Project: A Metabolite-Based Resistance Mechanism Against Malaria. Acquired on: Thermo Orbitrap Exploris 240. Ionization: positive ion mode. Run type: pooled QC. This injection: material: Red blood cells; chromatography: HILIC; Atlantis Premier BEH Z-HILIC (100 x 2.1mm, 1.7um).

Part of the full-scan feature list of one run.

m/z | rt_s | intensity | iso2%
799.2119 | 723 | 7.3e4 | -
175.1438 | 725 | 3.5e5 | -
504.1232 | 725 | 1.3e5 | -
526.1050 | 725 | 6.7e4 | -
254.9934 | 726 | 2.8e5 | -
178.0584 | 726 | 2.8e5 | -
110.0711 | 726 | 2.6e5 | -
890.7643 | 726 | 2.4e5 | -
115.0878 | 726 | 1.7e5 | -
258.0016 | 726 | 1.6e5 | -
274.1030 | 726 | 1.0e5 | -
157.0736 | 726 | 8.8e4 | -
200.0404 | 726 | 7.9e4 | -
261.0135 | 726 | 6.4e4 | -
161.0933 | 727 | 7.4e4 | -
490.2500 | 728 | 1.2e5 | -
194.1172 | 729 | 3.3e5 | -
189.1532 | 730 | 1.2e5 | -
189.1661 | 730 | 1.1e5 | -
111.0551 | 730 | 7.9e4 | -
757.1505 | 730 | 6.7e4 | -
189.1510 | 731 | 7.4e4 | -
851.9715 | 731 | 7.0e4 | -
73.7909 | 732 | 9.2e4 | -
130.0860 | 733 | 2.2e5 | -
799.2636 | 734 | 8.7e4 | -
757.5012 | 734 | 7.5e4 | -
73.7910 | 735 | 4.2e5 | -
189.1631 | 735 | 3.9e5 | 24
189.1540 | 735 | 1.5e5 | -
574.0937 | 735 | 8.0e4 | -
708.0793 | 735 | 7.6e4 | -
841.6677 | 736 | 8.1e4 | -
764.0397 | 737 | 1.2e5 | -
73.9024 | 737 | 9.8e4 | -
890.4094 | 737 | 6.9e4 | -
889.7052 | 737 | 6.5e4 | -
796.8426 | 737 | 1.9e5 | -
375.1981 | 737 | 1.1e5 | -
383.1491 | 737 | 1.0e5 | -
656.8820 | 737 | 9.3e4 | -
799.4215 | 737 | 8.7e4 | -
890.4698 | 737 | 8.1e4 | -
799.2113 | 737 | 7.7e4 | -
690.5706 | 737 | 6.8e4 | -
184.0730 | 738 | 3.7e5 | -
73.9025 | 738 | 1.8e5 | -
335.0634 | 738 | 1.6e5 | -
890.5274 | 738 | 1.6e5 | -
757.2507 | 738 | 1.2e5 | -
657.3725 | 738 | 1.1e5 | -
757.3514 | 738 | 9.7e4 | -
332.5614 | 738 | 9.2e4 | -
797.4214 | 738 | 8.6e4 | -
896.4058 | 738 | 8.4e4 | -
852.6403 | 738 | 6.4e4 | -
239.1057 | 739 | 2.5e5 | -
425.1961 | 739 | 1.4e5 | -
683.0887 | 739 | 1.1e5 | -
763.0321 | 739 | 1.0e5 | -
891.1774 | 739 | 7.5e4 | -
841.3890 | 740 | 2.2e5 | -
797.2112 | 740 | 1.7e5 | -
306.1292 | 740 | 1.4e5 | -
702.0715 | 740 | 1.3e5 | -
891.1180 | 740 | 1.2e5 | -
796.8952 | 740 | 1.1e5 | -
263.0523 | 740 | 9.9e4 | -
720.0352 | 740 | 7.9e4 | 45
234.0870 | 741 | 7.3e4 | -
797.2636 | 742 | 1.6e5 | -
253.0816 | 742 | 7.9e4 | -
205.1544 | 743 | 1.4e5 | -
757.1514 | 743 | 8.4e4 | -
522.2021 | 743 | 6.9e4 | -
194.1172 | 745 | 3.5e5 | -
586.3367 | 745 | 3.2e5 | -
841.7232 | 745 | 7.2e4 | -
891.0598 | 746 | 1.1e5 | -
759.5018 | 747 | 6.9e4 | -
796.9479 | 748 | 1.9e5 | -
621.8550 | 748 | 7.0e4 | -
840.4983 | 751 | 7.9e4 | -
194.1172 | 752 | 3.3e5 | -
117.1384 | 752 | 1.3e5 | -
841.0558 | 753 | 1.6e5 | -
274.1030 | 754 | 9.7e4 | -
194.1172 | 758 | 3.2e5 | -
891.0001 | 758 | 1.3e5 | -
757.3012 | 759 | 1.2e5 | -
841.6121 | 760 | 1.3e5 | -
276.1186 | 761 | 2.0e5 | -
757.2016 | 761 | 1.0e5 | -
757.1515 | 761 | 7.2e4 | -
757.4515 | 762 | 8.8e4 | -
191.0660 | 762 | 7.2e4 | -
188.1755 | 766 | 4.5e5 | -
890.5292 | 766 | 1.4e5 | -
891.0594 | 767 | 1.0e5 | -
213.0901 | 767 | 7.0e4 | -
797.3173 | 768 | 1.8e5 | -
243.1574 | 769 | 1.4e5 | -
494.8110 | 770 | 8.9e4 | -
303.8833 | 770 | 6.9e4 | -
244.1652 | 774 | 3.7e5 | -
614.3465 | 776 | 1.0e5 | -
298.0964 | 778 | 8.1e4 | -
614.6808 | 779 | 9.9e4 | -
893.2952 | 779 | 8.8e4 | -
495.1009 | 780 | 1.6e5 | -
721.4312 | 780 | 1.1e5 | -
759.4017 | 780 | 1.0e5 | -
796.2112 | 780 | 7.5e4 | -
344.0654 | 780 | 6.6e4 | -
142.0261 | 781 | 2.6e5 | -
175.1125 | 781 | 2.0e5 | -
794.9981 | 781 | 8.4e4 | -
843.4449 | 781 | 8.0e4 | -
840.2771 | 781 | 6.5e4 | -
896.4692 | 782 | 2.1e5 | -
757.0505 | 782 | 1.1e5 | -
842.4994 | 782 | 1.0e5 | -
839.5550 | 782 | 9.8e4 | -
838.2190 | 782 | 9.3e4 | -
892.1175 | 782 | 8.4e4 | -
759.2002 | 782 | 7.6e4 | -
647.2303 | 782 | 6.4e4 | -
757.1507 | 783 | 3.0e5 | -
896.5866 | 783 | 2.3e5 | -
70.0649 | 783 | 1.7e5 | -
843.7226 | 783 | 1.1e5 | -
893.1169 | 783 | 1.1e5 | -
850.2797 | 783 | 1.1e5 | -
896.3488 | 783 | 9.6e4 | -
857.1678 | 783 | 8.3e4 | -
889.7645 | 783 | 8.3e4 | -
344.2274 | 783 | 7.5e4 | -
852.3309 | 783 | 6.9e4 | -
797.2644 | 784 | 4.7e5 | -
890.4692 | 784 | 2.4e5 | -
846.7769 | 784 | 2.0e5 | -
896.6457 | 784 | 1.8e5 | -
757.4516 | 784 | 1.7e5 | -
840.4441 | 784 | 1.6e5 | -
846.8880 | 784 | 1.1e5 | -
796.3671 | 784 | 9.6e4 | -
802.1041 | 784 | 8.9e4 | -
342.6239 | 784 | 7.3e4 | -
246.1809 | 784 | 7.1e4 | -
175.1133 | 785 | 6.0e5 | -
797.0533 | 785 | 5.5e5 | 17
175.1246 | 785 | 5.2e5 | -
158.0922 | 785 | 4.6e5 | -
116.0704 | 785 | 4.4e5 | -
130.0973 | 785 | 4.3e5 | -
180.1354 | 785 | 3.7e5 | -
797.3699 | 785 | 3.4e5 | -
177.1229 | 785 | 3.3e5 | -
896.5264 | 785 | 3.2e5 | -
157.1081 | 785 | 2.2e5 | -
799.2615 | 785 | 2.1e5 | -
175.1260 | 785 | 2.0e5 | -
798.4214 | 785 | 1.7e5 | -
896.7652 | 785 | 1.6e5 | -
355.2502 | 785 | 1.5e5 | -
144.9819 | 785 | 1.5e5 | -
799.4753 | 785 | 1.5e5 | -
799.1585 | 785 | 1.4e5 | -
213.0745 | 785 | 1.3e5 | -
840.3884 | 785 | 1.2e5 | -
759.5520 | 785 | 1.2e5 | -
798.3142 | 785 | 1.2e5 | -
799.1066 | 785 | 1.1e5 | -
850.0567 | 785 | 1.1e5 | -
779.7906 | 785 | 1.1e5 | -
182.1359 | 785 | 9.8e4 | -
114.0547 | 785 | 9.5e4 | -
175.1276 | 785 | 9.4e4 | -
175.1106 | 785 | 9.0e4 | -
175.0875 | 785 | 8.6e4 | -
838.8851 | 785 | 8.2e4 | -
469.1888 | 785 | 7.9e4 | -
889.7039 | 785 | 7.6e4 | -
888.1732 | 785 | 6.8e4 | -
175.1147 | 786 | 5.7e5 | -
175.1235 | 786 | 5.1e5 | -
197.1006 | 786 | 4.2e5 | -
891.0595 | 786 | 2.9e5 | -
891.1181 | 786 | 2.3e5 | -
757.1008 | 786 | 2.2e5 | -
447.2068 | 786 | 2.0e5 | -
567.1656 | 786 | 1.6e5 | -
896.2325 | 786 | 1.5e5 | -
889.8808 | 786 | 1.4e5 | -
857.4686 | 786 | 1.4e5 | -
889.6439 | 786 | 1.4e5 | -
896.2911 | 786 | 1.4e5 | -
779.7000 | 786 | 1.3e5 | -
887.3480 | 786 | 1.1e5 | -
375.2233 | 786 | 1.1e5 | -
